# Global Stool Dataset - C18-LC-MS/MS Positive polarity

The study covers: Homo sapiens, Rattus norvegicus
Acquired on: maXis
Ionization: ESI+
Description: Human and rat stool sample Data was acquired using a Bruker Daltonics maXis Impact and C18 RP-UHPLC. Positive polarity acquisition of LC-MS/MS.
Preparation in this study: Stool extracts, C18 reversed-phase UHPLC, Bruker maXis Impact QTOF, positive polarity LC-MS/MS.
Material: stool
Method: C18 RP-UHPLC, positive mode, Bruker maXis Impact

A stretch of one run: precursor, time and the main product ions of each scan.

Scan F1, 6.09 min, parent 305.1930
180.1059 (100), 182.1214 (40), 164.0748 (24), 122.1001 (21), 181.1098 (20), 138.0944 (19), 121.0903 (18), 136.0804 (16), 247.1849 (15), 126.0916 (14), 124.0769 (13), 120.0828 (12), 137.0833 (10), 164.1105 (9), 166.0897 (9), 245.1833 (7), 199.1546 (7), 109.0899 (7), 136.1133 (7), 108.0867 (6), 123.1027 (6), 139.0996 (6), 240.1885 (6), 105.0774 (6), 227.1186 (5), 291.1779 (5), 285.1686 (5), 175.0867 (5)

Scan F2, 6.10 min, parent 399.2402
168.1068 (100), 107.0527 (26), 108.0842 (22), 150.0949 (16), 274.1509 (12), 169.1089 (9), 293.1935 (9), 275.1819 (8), 233.1706 (4), 166.0901 (4), 126.0945 (3), 214.1279 (3)

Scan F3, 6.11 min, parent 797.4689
293.1939 (100), 399.2376 (66), 168.1060 (49), 274.1507 (27), 400.2408 (22), 294.1963 (21), 275.1819 (20), 169.1084 (6), 276.1846 (5), 107.0525 (4), 401.2423 (4), 150.0949 (3), 180.1048 (2), 108.0837 (2), 295.2006 (2), 272.1332 (2)

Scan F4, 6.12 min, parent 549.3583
426.2857 (100), 301.1979 (61), 300.1900 (41), 427.2891 (21), 299.1825 (20), 549.3570 (11), 425.2766 (10), 302.2009 (9), 424.2696 (7), 180.1055 (3), 126.0950 (3)

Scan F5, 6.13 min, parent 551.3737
426.2867 (100), 301.1989 (67), 551.3737 (56), 427.2897 (30), 300.1901 (21), 302.2015 (11), 299.1825 (9), 428.2924 (5), 549.3572 (4), 425.2772 (3), 126.0940 (3), 180.1060 (3), 166.0896 (3)

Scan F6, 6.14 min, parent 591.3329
466.2457 (100), 299.1459 (34), 467.2492 (32), 591.3299 (29), 470.2780 (28), 332.1210 (21), 345.1890 (14), 450.1667 (12), 468.1790 (8), 299.1834 (7), 180.1064 (7), 468.2493 (7), 464.2256 (6), 333.1319 (6), 168.1078 (6), 465.2344 (5), 344.1798 (5), 300.1487 (5), 343.1238 (5), 303.1814 (4), 406.2209 (4), 469.1800 (4), 301.1599 (3), 300.2002 (3), 449.2346 (3), 330.1032 (3), 126.0915 (3), 313.1478 (3)

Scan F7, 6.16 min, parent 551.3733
426.2853 (100), 301.1981 (73), 551.3732 (50), 300.1897 (41), 427.2885 (29), 299.1825 (20), 302.2010 (15), 425.2769 (10), 549.3560 (8), 428.2928 (5), 180.1047 (4), 126.0944 (4), 424.2690 (4), 166.0884 (3), 122.0990 (2)

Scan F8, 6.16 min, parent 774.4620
774.4631 (100), 357.1890 (70), 649.3769 (62), 180.1062 (31), 650.3802 (30), 482.2747 (19), 358.1902 (18), 181.1120 (9), 483.2753 (8), 293.1918 (6), 345.1906 (6), 470.2757 (6), 651.3743 (6), 197.1103 (5), 490.3673 (5), 305.1945 (5), 155.0738 (4), 359.1954 (4), 168.1052 (4), 469.2601 (4), 468.1753 (4), 346.1902 (4), 470.1651 (4), 126.0933 (3), 361.1511 (3), 303.1790 (3), 271.0967 (3), 466.2431 (3)

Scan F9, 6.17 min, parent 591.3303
466.2440 (100), 470.2756 (58), 299.1461 (40), 467.2488 (37), 345.1889 (30), 591.3315 (28), 332.1177 (25), 180.1072 (25), 468.2513 (15), 344.1799 (14), 450.1658 (14), 465.2322 (12), 464.2245 (12), 468.1718 (11), 297.1325 (10), 300.1486 (10), 300.1902 (10), 457.2057 (9), 469.2509 (9), 287.1505 (8), 343.1710 (8), 169.1098 (8), 168.1071 (8), 451.1654 (7), 301.1595 (6), 390.1815 (6), 271.1481 (5), 181.1090 (5)

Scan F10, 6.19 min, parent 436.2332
144.0474 (100), 145.0504 (14), 168.1048 (13), 130.0667 (11), 207.1131 (9), 251.1243 (8), 311.1466 (7), 166.0894 (6), 108.0814 (5), 151.1269 (5), 293.1342 (4), 281.1419 (4), 436.2366 (4), 121.1081 (4), 116.0558 (4), 150.0952 (4), 220.1053 (4), 391.1773 (3), 434.2550 (3), 180.1046 (3), 169.1080 (3), 159.1212 (3), 293.2198 (3), 275.1815 (3), 293.1900 (3), 120.0844 (3), 273.2021 (3), 203.1156 (3)

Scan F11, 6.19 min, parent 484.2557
315.1763 (100), 287.1819 (76), 180.1057 (70), 160.0806 (49), 150.0949 (39), 166.0906 (25), 271.2121 (24), 316.1796 (23), 108.0827 (23), 347.1750 (21), 345.1927 (16), 441.3116 (15), 135.0852 (14), 263.0947 (14), 126.0940 (13), 288.1837 (13), 253.2053 (13), 152.0748 (12), 359.1776 (12), 185.1342 (12), 307.1697 (12), 255.1139 (11), 344.1833 (11), 122.1018 (11), 381.2745 (10), 168.1072 (10), 255.2144 (10), 194.0854 (10)

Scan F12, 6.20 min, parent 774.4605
774.4650 (100), 357.1862 (74), 180.1060 (70), 649.3724 (52), 482.2773 (34), 155.0733 (30), 358.1922 (29), 468.1714 (28), 293.1942 (24), 650.3733 (23), 166.0899 (16), 181.1110 (16), 470.2814 (16), 483.2660 (14), 357.2420 (14), 343.1658 (14), 595.3716 (14), 126.0967 (13), 139.0371 (13), 378.1456 (13), 772.3189 (13), 173.0845 (13), 430.3364 (13), 651.3672 (13), 182.1103 (12), 168.1065 (12), 469.1668 (11), 471.2730 (11)

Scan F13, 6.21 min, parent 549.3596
300.1908 (100), 299.1830 (39), 426.2864 (34), 301.1970 (32), 549.3586 (25), 425.2789 (16), 424.2698 (14), 427.2895 (6), 302.1987 (3), 227.1593 (3), 126.0961 (3), 180.1064 (2)

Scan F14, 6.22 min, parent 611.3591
180.1060 (100), 303.1780 (14), 181.1104 (12), 305.1922 (7), 304.1793 (6), 319.1754 (4), 343.1691 (4), 484.2553 (4), 344.1823 (4), 347.1721 (4), 182.0853 (4), 361.1849 (4), 168.1055 (4), 124.0826 (3), 287.1450 (3), 486.2792 (3), 317.1572 (3), 468.2585 (3), 485.2516 (3), 469.2610 (3), 609.3611 (2), 487.2782 (2), 120.0841 (2), 321.1461 (2), 164.0789 (2)

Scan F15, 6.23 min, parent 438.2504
130.0678 (100), 144.0470 (30), 291.1784 (25), 180.1065 (17), 166.0908 (14), 126.0917 (7), 131.0728 (7), 159.1241 (6), 313.1537 (6), 127.0338 (6), 180.0839 (6), 312.1431 (6), 124.0770 (6), 107.0867 (6), 122.0627 (6), 181.1082 (6), 197.1007 (6), 293.1306 (5), 167.0924 (5), 187.1176 (5), 293.1918 (5), 189.1318 (5), 243.1148 (5), 404.2740 (5), 157.1006 (5), 162.0984 (5), 155.0733 (5), 177.0932 (5)

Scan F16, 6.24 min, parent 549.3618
300.1923 (100), 299.1841 (50), 426.2870 (39), 301.1974 (32), 549.3616 (28), 425.2797 (15), 424.2749 (12), 427.2892 (8), 302.2021 (7), 180.1084 (5), 255.1936 (5), 227.1583 (2), 547.3784 (2), 126.0936 (2)

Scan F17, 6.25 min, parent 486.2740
253.1481 (100), 361.1880 (33), 486.2752 (32), 254.1523 (28), 346.1637 (15), 180.1079 (11), 430.3456 (11), 182.0872 (9), 362.1916 (8), 345.1558 (7), 273.2299 (7), 286.1373 (6), 194.0858 (5), 140.1127 (5), 315.1769 (5), 347.1660 (5), 412.3269 (5), 168.1086 (5), 287.1836 (5), 161.1380 (5), 329.1598 (5), 383.3057 (4), 253.1937 (4), 285.1302 (4), 140.0757 (4), 255.2267 (3), 359.1812 (3), 303.1830 (3)

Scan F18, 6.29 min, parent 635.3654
331.1749 (100), 180.1082 (55), 635.3737 (23), 332.1759 (23), 202.0905 (21), 329.1583 (19), 327.1797 (17), 148.0803 (14), 204.0715 (14), 168.1062 (10), 206.0861 (10), 333.1803 (8), 166.0919 (8), 343.1787 (8), 347.1691 (8), 633.3455 (7), 345.0727 (7), 345.1994 (7), 164.0726 (7), 510.2176 (6), 305.1987 (6), 330.1657 (6), 470.2814 (6), 203.0884 (6), 344.1861 (6), 149.0837 (5), 126.0989 (5), 151.1151 (5)

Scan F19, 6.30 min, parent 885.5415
885.5428 (100), 343.1784 (45), 468.2655 (37), 883.5327 (34), 760.4543 (32), 180.1086 (30), 593.3493 (27), 344.1791 (20), 591.3385 (16), 595.3654 (15), 758.4340 (10), 759.4374 (10), 761.4519 (9), 469.2693 (9), 466.2550 (9), 594.3605 (9), 592.3423 (8), 160.0801 (7), 305.1942 (7), 467.2631 (7), 173.0890 (6), 293.1940 (6), 204.0792 (5), 213.1219 (5), 120.0844 (5), 635.3661 (5), 470.2758 (5), 168.1028 (5)

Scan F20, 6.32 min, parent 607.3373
301.1670 (100), 180.1089 (57), 302.1692 (21), 303.1801 (14), 480.1499 (10), 166.0921 (7), 273.1685 (4), 465.2378 (4), 168.1098 (4), 181.1121 (4), 305.1905 (4), 470.2333 (3), 481.1531 (3), 164.0763 (3), 315.0618 (3), 375.1586 (3), 319.1784 (3), 587.3152 (3), 607.3372 (2), 347.1738 (2), 363.1712 (2), 484.2656 (2), 361.1949 (2), 486.2758 (2), 305.1618 (2), 345.1910 (2), 154.0861 (2), 589.3082 (2)

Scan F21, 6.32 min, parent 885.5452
885.5466 (100), 468.2686 (34), 593.3530 (34), 760.4537 (31), 343.1777 (30), 883.5309 (24), 180.1093 (20), 761.4617 (19), 591.3419 (15), 469.2753 (11), 594.3646 (11), 633.3608 (9), 466.2519 (9), 592.3410 (9), 344.1828 (9), 634.3619 (8), 758.4371 (7), 301.1649 (6), 305.2007 (6), 595.3740 (6), 456.2671 (6), 450.2533 (6), 549.3641 (5), 293.1972 (5), 155.0782 (5), 291.1789 (5), 470.2816 (5), 168.1044 (5)

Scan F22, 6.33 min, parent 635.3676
180.1091 (100), 331.1766 (54), 202.0905 (43), 347.1736 (35), 327.1828 (29), 343.1762 (27), 329.1656 (26), 635.3641 (24), 332.1769 (22), 315.1800 (19), 633.3603 (15), 164.0739 (15), 344.1740 (14), 345.1524 (13), 470.2817 (13), 206.0874 (13), 168.1092 (12), 313.1652 (11), 126.0960 (11), 301.1686 (11), 293.2041 (10), 303.1783 (10), 415.2138 (10), 148.0791 (9), 330.1780 (9), 494.1972 (9), 272.1429 (9), 222.1200 (8)

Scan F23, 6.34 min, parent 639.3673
180.1098 (100), 347.1751 (37), 181.1127 (12), 348.1769 (9), 470.2853 (8), 168.0719 (6), 305.1990 (4), 345.1955 (3), 471.2884 (2)

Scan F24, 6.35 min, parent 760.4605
343.1794 (100), 468.2701 (32), 760.4587 (31), 344.1832 (27), 469.2727 (11), 180.1079 (6), 456.2685 (4), 345.1860 (3), 168.1083 (3), 470.2689 (3), 457.2739 (2), 155.0775 (2), 472.2736 (2)

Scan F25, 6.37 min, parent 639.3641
180.1091 (100), 347.1738 (35), 181.1119 (10), 348.1753 (8), 470.2824 (7), 168.0723 (6), 305.1968 (4), 345.1936 (3), 471.2852 (2)

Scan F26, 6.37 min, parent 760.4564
343.1775 (100), 468.2672 (35), 760.4559 (27), 344.1816 (20), 469.2707 (9), 472.2717 (7), 460.2715 (6), 325.2071 (6), 180.1097 (4), 456.2596 (4), 345.1827 (4), 347.1862 (3), 470.2809 (3), 168.1067 (3), 293.1933 (3), 119.0890 (2)

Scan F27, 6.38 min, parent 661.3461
357.1548 (100), 202.0909 (43), 315.1801 (38), 180.1075 (37), 661.3452 (26), 358.1573 (22), 369.1567 (16), 327.1785 (15), 367.1816 (9), 293.1912 (8), 328.1855 (8), 391.1992 (7), 492.2581 (7), 149.0648 (7), 316.1796 (7), 359.1670 (7), 373.1885 (6), 466.2522 (6), 353.1103 (6), 148.0803 (6), 275.1913 (6), 347.1680 (5), 305.1863 (5), 166.0953 (5), 190.0551 (5), 536.3237 (5), 303.1826 (5), 356.1274 (5)

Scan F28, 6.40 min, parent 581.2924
581.2886 (100), 180.1062 (60), 168.1065 (30), 166.0925 (19), 579.3495 (16), 155.0719 (15), 136.1168 (14), 422.2597 (14), 539.2806 (14), 319.1731 (13), 423.2659 (13), 328.1777 (13), 579.2778 (12), 181.1106 (12), 470.2888 (12), 223.0795 (11), 290.1413 (11), 454.2001 (11), 458.1498 (11), 194.1275 (11), 455.3015 (10), 153.0651 (10), 293.1897 (10), 359.2020 (10), 579.2592 (10), 206.1267 (10), 316.1168 (10), 363.1572 (10)

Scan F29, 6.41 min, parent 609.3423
168.1056 (100), 293.1934 (80), 166.0901 (68), 180.1056 (64), 275.1821 (40), 150.0950 (32), 148.0798 (28), 315.0566 (18), 291.1765 (16), 169.1089 (15), 294.1977 (14), 273.1656 (11), 301.1635 (10), 108.0837 (7), 482.2319 (7), 276.1855 (7), 167.0940 (6), 181.1101 (6), 484.2497 (6), 292.1804 (6), 126.0946 (6), 319.1722 (6), 151.0993 (6), 149.0841 (5), 233.1699 (5), 470.2787 (5), 609.3400 (5), 316.0602 (5)

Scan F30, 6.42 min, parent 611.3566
168.1052 (100), 293.1916 (65), 180.1051 (54), 275.1814 (43), 150.0951 (32), 166.0896 (20), 294.1957 (13), 169.1094 (10), 108.0833 (9), 233.1683 (8), 276.1838 (8), 167.0925 (7), 148.0792 (5), 151.0964 (5), 291.1757 (5), 181.1093 (5), 305.1921 (4), 273.1651 (4), 292.1780 (4), 126.0931 (4), 611.3637 (3), 301.1639 (3), 303.1754 (3), 136.1165 (2)

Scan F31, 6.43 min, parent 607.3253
166.0893 (100), 168.1048 (42), 148.0790 (37), 291.1772 (28), 293.1906 (28), 273.1651 (18), 275.1804 (14), 150.0939 (13), 180.1057 (12), 167.0923 (10), 315.0538 (10), 301.1584 (7), 482.2383 (6), 292.1821 (6), 108.0829 (5), 149.0850 (5), 357.1521 (5), 303.1779 (3), 607.3238 (3), 275.1489 (3), 274.1649 (3), 464.2209 (3), 302.1626 (2), 315.1372 (2), 316.0590 (2), 340.1495 (2), 164.0702 (2), 358.1566 (2)

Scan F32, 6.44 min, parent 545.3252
545.3221 (100), 420.2366 (77), 180.1069 (33), 253.1398 (23), 404.2056 (17), 421.2408 (16), 422.2464 (14), 423.2612 (11), 405.2094 (11), 269.1323 (11), 316.1804 (10), 125.0980 (10), 254.1436 (10), 528.3178 (10), 530.3026 (10), 168.1072 (9), 543.3344 (9), 231.1664 (9), 126.0933 (9), 300.1904 (8), 302.1242 (8), 419.2346 (8), 152.0746 (8), 237.1218 (8), 278.1617 (8), 330.1527 (8), 335.2173 (8), 212.0854 (8)

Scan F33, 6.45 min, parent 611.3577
168.1055 (100), 293.1923 (63), 275.1808 (42), 150.0947 (38), 180.1054 (23), 294.1953 (12), 169.1083 (11), 108.0834 (8), 233.1686 (7), 166.0897 (7), 276.1838 (7), 151.0987 (4), 126.0930 (4), 181.1097 (4), 148.0782 (3), 295.1970 (2)

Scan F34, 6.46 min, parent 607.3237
168.1053 (100), 293.1921 (85), 150.0942 (44), 275.1797 (41), 166.0892 (38), 301.1611 (25), 180.1048 (17), 148.0788 (15), 291.1753 (14), 315.0552 (9), 108.0836 (9), 233.1707 (8), 273.1661 (8), 126.0934 (7), 302.1640 (5), 319.1738 (3), 167.0925 (3), 277.1623 (3), 303.1742 (3), 484.2655 (3), 482.2424 (3), 181.1157 (3), 259.1948 (3), 341.1581 (3), 274.1665 (3), 607.3275 (2), 192.0864 (2), 305.1927 (2)

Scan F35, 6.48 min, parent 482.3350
184.0773 (100), 125.0036 (19), 180.1020 (19), 104.1100 (12), 177.0980 (11), 161.0809 (11), 253.1426 (11), 359.1963 (10), 185.0818 (10), 345.1922 (9), 329.1625 (9), 167.0738 (8), 300.1413 (8), 285.1174 (8), 119.0903 (8), 435.2206 (8), 482.3398 (8), 315.1747 (8), 327.1332 (8), 110.0696 (8), 293.1853 (8), 333.1402 (8), 342.1235 (8), 361.1720 (7), 148.0813 (7), 242.1315 (7), 281.1917 (7), 220.1050 (7)

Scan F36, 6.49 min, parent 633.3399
315.1751 (100), 180.1061 (63), 633.3378 (51), 331.1712 (24), 297.1628 (16), 316.1812 (16), 168.1054 (16), 341.1495 (15), 126.0923 (14), 343.1700 (13), 108.0824 (13), 148.0741 (13), 347.1664 (12), 327.1430 (11), 202.0860 (11), 299.1487 (11), 323.2035 (11), 344.1384 (11), 329.1482 (10), 181.1095 (10), 327.1731 (10), 631.3197 (10), 313.1582 (10), 583.2208 (10), 301.1578 (9), 291.1763 (9), 324.1598 (9), 510.2229 (9)

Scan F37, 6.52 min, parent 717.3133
717.3088 (100), 180.1069 (54), 580.2675 (24), 168.1054 (22), 303.1736 (20), 295.1447 (18), 575.2988 (16), 276.0944 (15), 304.1211 (15), 301.1752 (15), 598.2910 (15), 215.0768 (14), 355.1216 (14), 430.1519 (14), 300.1461 (14), 328.1482 (14), 213.1222 (14), 694.1108 (13), 347.1616 (13), 208.0992 (13), 344.1805 (13), 572.2131 (13), 303.1376 (12), 305.1780 (12), 466.2201 (12), 424.2733 (12), 428.1259 (12), 289.1544 (12)

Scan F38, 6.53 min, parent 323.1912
323.1895 (100), 180.1041 (12), 166.0935 (8), 150.0936 (8), 274.1592 (7), 201.1638 (7), 196.1393 (7), 107.0862 (6), 229.1348 (6), 135.1228 (6), 79.1100 (6), 108.0817 (6), 249.1634 (6), 225.0758 (6), 268.0748 (5), 157.1029 (5), 178.1272 (5), 214.0869 (5), 146.0783 (5), 264.0738 (5), 156.9997 (5), 260.0963 (5), 270.0181 (5), 119.0961 (5), 174.0256 (5), 71.8976 (5), 136.1145 (5), 220.1792 (5)

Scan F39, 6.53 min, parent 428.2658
136.1152 (100), 259.1860 (25), 303.1776 (18), 137.1178 (13), 273.2287 (12), 260.1872 (7), 161.1358 (7), 255.2138 (6), 168.1059 (6), 140.1105 (6), 121.0914 (5), 147.1189 (5), 412.3315 (5), 180.1057 (4), 150.0583 (4), 124.0784 (4), 145.1039 (4), 151.0732 (4), 122.0628 (3), 157.1068 (3), 165.0901 (3), 302.1428 (3), 411.3366 (3), 97.0678 (3), 223.1507 (3), 258.1592 (3), 127.0464 (3), 286.1677 (3)

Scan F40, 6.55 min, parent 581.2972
271.1034 (100), 168.1068 (51), 289.1139 (44), 151.0431 (43), 133.0665 (42), 180.1060 (35), 579.3560 (33), 139.0424 (28), 290.1208 (26), 293.1920 (25), 323.1936 (21), 156.0857 (18), 456.2142 (18), 232.1112 (16), 276.1943 (16), 165.0623 (16), 288.1125 (16), 581.2928 (16), 272.1091 (15), 137.0630 (15), 354.2122 (14), 169.1114 (14), 261.1575 (14), 108.0866 (13), 130.0680 (13), 305.1979 (13), 262.1199 (13), 322.1056 (13)

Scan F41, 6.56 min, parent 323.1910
323.1899 (100), 180.1071 (15), 211.0354 (8), 138.0961 (8), 126.0876 (8), 234.1226 (8), 181.1083 (7), 195.1161 (7), 119.0859 (7), 129.0804 (7), 230.1651 (6), 265.1312 (6), 155.1225 (6), 183.1119 (6), 289.2310 (5), 148.1058 (5), 199.1130 (5), 174.0965 (5), 124.0743 (5), 159.0517 (5), 186.1450 (5), 260.1349 (5), 232.1152 (5), 293.1385 (5), 122.0779 (5), 145.1049 (5), 185.1348 (5), 135.1229 (5)

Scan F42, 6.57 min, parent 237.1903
178.1274 (100), 136.1141 (76), 148.0806 (39), 217.0990 (21), 109.1042 (20), 119.0882 (19), 109.0836 (18), 120.0939 (17), 137.0961 (17), 180.1311 (16), 135.1206 (13), 162.0914 (13), 135.0328 (12), 121.1037 (12), 179.1280 (11), 198.1459 (11), 95.0721 (11), 105.0739 (11), 175.0472 (11), 145.1022 (11), 150.1306 (11), 135.1021 (11), 164.1223 (10), 194.9856 (10), 109.0669 (10), 133.1018 (10), 132.0992 (10), 137.1126 (10)

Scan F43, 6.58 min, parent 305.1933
180.1070 (100), 138.0937 (51), 124.0768 (40), 150.0929 (32), 108.0831 (28), 121.0945 (23), 120.0842 (23), 105.0727 (21), 181.1087 (19), 119.0917 (19), 143.0891 (19), 230.1297 (18), 136.0792 (18), 122.1013 (17), 148.0810 (17), 132.0889 (17), 244.1529 (17), 215.1251 (16), 245.1762 (16), 162.0927 (15), 243.1566 (15), 138.1315 (14), 137.0961 (14), 148.0500 (14), 136.0230 (14), 141.1545 (13), 224.0672 (13), 244.2209 (13)

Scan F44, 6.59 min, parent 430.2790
136.1152 (100), 180.1047 (35), 161.1349 (22), 150.0983 (21), 181.1022 (16), 146.0303 (15), 414.1306 (15), 412.3332 (15), 165.0934 (14), 108.0838 (14), 185.1225 (14), 129.0689 (13), 149.1379 (13), 244.1082 (13), 163.0847 (13), 109.0627 (13), 115.0805 (13), 281.0742 (13), 220.1377 (13), 133.1032 (13), 191.1056 (13), 168.1053 (12), 413.3058 (12), 149.0675 (12), 257.1731 (12), 357.1668 (12), 427.2666 (12), 188.1061 (12)

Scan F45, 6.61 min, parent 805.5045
180.1064 (100), 513.3188 (79), 305.1926 (50), 209.1331 (33), 514.3223 (32), 388.2330 (28), 148.1155 (24), 501.3179 (17), 306.1967 (11), 293.1931 (10), 389.2371 (9), 617.3484 (8), 181.1088 (7), 165.1433 (6), 192.1047 (5), 502.3224 (5), 515.3234 (5), 210.1381 (5), 149.1179 (4), 492.2592 (3), 168.1077 (3), 595.3586 (2), 166.0874 (2), 177.1426 (2), 327.1740 (2), 618.3530 (2), 155.0714 (2), 126.0947 (2)

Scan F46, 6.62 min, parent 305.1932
180.1068 (100), 138.0972 (21), 126.0979 (14), 139.0972 (12), 245.1676 (11), 228.1276 (11), 150.0965 (11), 137.1001 (9), 129.0712 (9), 147.1196 (9), 134.0987 (9), 171.1203 (9), 189.1699 (8), 203.1716 (8), 301.1572 (8), 105.0806 (8), 110.0718 (8), 181.1453 (7), 199.1245 (7), 275.1801 (7), 136.0804 (7), 279.1380 (7), 273.1189 (7), 115.0580 (7), 158.0299 (7), 243.1502 (7), 148.0796 (6), 166.0888 (6)

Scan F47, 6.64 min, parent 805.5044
180.1062 (100), 513.3171 (56), 305.1923 (40), 209.1330 (33), 514.3173 (19), 388.2319 (18), 501.3151 (17), 148.1158 (17), 618.3502 (15), 617.3492 (14), 492.2580 (11), 155.0758 (11), 293.1925 (11), 181.1073 (10), 126.0930 (8), 210.1339 (8), 168.1050 (7), 192.1066 (6), 375.2140 (5), 165.1392 (5), 283.1086 (5), 503.2820 (5), 173.0844 (5), 210.1136 (5), 177.0549 (5), 337.1551 (5), 488.2464 (5), 619.3469 (5)

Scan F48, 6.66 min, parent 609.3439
484.2570 (100), 168.1057 (98), 180.1054 (97), 301.1617 (70), 293.1901 (58), 317.1576 (53), 331.1736 (53), 150.0943 (49), 343.1716 (37), 315.0570 (37), 485.2614 (36), 609.3427 (32), 486.2702 (25), 148.0774 (23), 166.0907 (23), 275.1814 (21), 126.0946 (20), 318.1625 (18), 181.1076 (17), 294.2004 (16), 361.1883 (16), 305.1571 (15), 303.1794 (15), 607.3478 (13), 302.1648 (13), 468.2604 (13), 108.0831 (12), 291.1752 (11)

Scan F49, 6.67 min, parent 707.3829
707.3810 (100), 582.2987 (44), 583.3008 (15), 180.1053 (13), 564.2835 (12), 397.1842 (11), 457.2127 (10), 439.1968 (10), 415.1874 (7), 522.2778 (7), 290.1097 (7), 299.1543 (7), 168.1034 (7), 705.3609 (6), 368.2003 (6), 593.3462 (6), 689.3798 (6), 371.2100 (6), 459.2213 (6), 470.2845 (6), 323.1887 (5), 546.2791 (5), 297.1354 (5), 150.0997 (5), 449.1694 (5), 458.2223 (5), 206.0806 (5), 155.0749 (5)

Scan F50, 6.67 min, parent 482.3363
184.0774 (100), 180.1066 (26), 166.0873 (22), 104.1098 (22), 125.0037 (21), 303.1711 (19), 98.9885 (16), 213.1659 (16), 443.3428 (16), 153.0571 (15), 136.0851 (14), 279.1995 (14), 289.1794 (14), 169.1067 (14), 312.1342 (13), 479.3009 (13), 124.0756 (13), 285.1136 (13), 339.1857 (13), 116.0728 (13), 145.1023 (13), 285.1437 (12), 290.1714 (12), 282.1441 (12), 236.1594 (12), 151.0797 (12), 209.1525 (12), 357.1587 (12)

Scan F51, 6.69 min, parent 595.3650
180.1060 (100), 470.2781 (40), 303.1765 (30), 595.3629 (30), 345.1892 (23), 181.1098 (14), 471.2783 (10), 346.1945 (9), 304.1799 (8), 305.1931 (7), 344.1834 (5), 301.1614 (4), 126.0945 (4), 291.1771 (4), 166.0911 (4), 472.2858 (3), 593.3601 (3), 168.1067 (3), 302.1652 (2), 347.2013 (2), 138.0962 (2)
